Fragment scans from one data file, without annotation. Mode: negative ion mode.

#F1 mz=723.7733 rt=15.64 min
Major, over 15%: 96.970 176.936 194.947 78.959. Minor, up to 15%: 450.510 216.927 684.921 68.069 230.138 176.980 642.239 228.210 309.811 52.952.

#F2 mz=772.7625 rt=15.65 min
Major, over 15%: 442.809 460.817 96.970 478.828 194.947 424.797 176.936 522.773. Minor, up to 15%: 576.805 78.959 216.929 558.793 601.430 156.101 149.916 75.095 112.872 96.025.

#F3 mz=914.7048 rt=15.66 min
Major, over 15%: 584.749 96.970 216.928 602.759 664.713 620.766 198.918 566.740 685.890 285.925 259.852 95.051 221.188 260.230.

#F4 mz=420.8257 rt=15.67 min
Major, over 15%: 80.965 373.895 165.977 292.295 79.975 59.890.

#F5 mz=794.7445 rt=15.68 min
Major, over 15%: 96.970 544.755 580.779 464.787 526.745 562.765 198.918 216.928 598.789 442.804 176.936 78.959 743.810 194.946 220.912 539.505 500.814 655.674. Minor, up to 15%: 64.011 261.982 764.707 346.056.

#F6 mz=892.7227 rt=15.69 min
Major, over 15%: 96.970 544.754 598.788 580.778 526.742 562.767 216.929 482.801 194.946 176.937 330.011 505.593 198.918 249.235 78.959. Minor, up to 15%: 64.975.

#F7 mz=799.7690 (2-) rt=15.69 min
Major, over 15%: 816.725 194.946 718.745 176.936 700.736 216.929 620.778. Minor, up to 15%: 233.089 196.175 169.073 202.498 149.719 120.452.

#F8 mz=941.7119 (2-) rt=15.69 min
Major, over 15%: 638.769 598.791 194.947 1389.700 1720.720 1100.622 1297.695 380.017 176.936 289.499 211.578 131.064.

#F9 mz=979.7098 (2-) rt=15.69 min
Major, over 15%: 194.946 587.795 636.789 876.053 838.633 532.468 506.156 332.002 551.155 176.936 411.425 197.048 141.879. Minor, up to 15%: 155.142.

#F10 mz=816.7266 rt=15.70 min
Major, over 15%: 96.970 584.756 566.736 355.908 78.959 430.779 389.446 110.921 91.087.

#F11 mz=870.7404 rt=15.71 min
Major, over 15%: 576.808 194.946 442.807 460.818 96.969 176.937 478.829 522.773 859.169 308.859 289.137 332.191 284.235 217.782 75.047 95.889. Minor, up to 15%: 62.899.

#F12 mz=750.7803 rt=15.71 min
Major, over 15%: 456.846 420.826 194.947 96.970 438.836 176.936 216.929 402.815. Minor, up to 15%: 318.876 198.918 134.064 441.530 148.089 149.939.

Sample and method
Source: Homo sapiens
Mass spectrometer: Thermo Q Exactive Orbitrap
Method: negative polarity, reversed-phase C18
Extract: butanol-methanol (1:1)
Strain: LNCaP AI
Material: LNCaP AI cells
Run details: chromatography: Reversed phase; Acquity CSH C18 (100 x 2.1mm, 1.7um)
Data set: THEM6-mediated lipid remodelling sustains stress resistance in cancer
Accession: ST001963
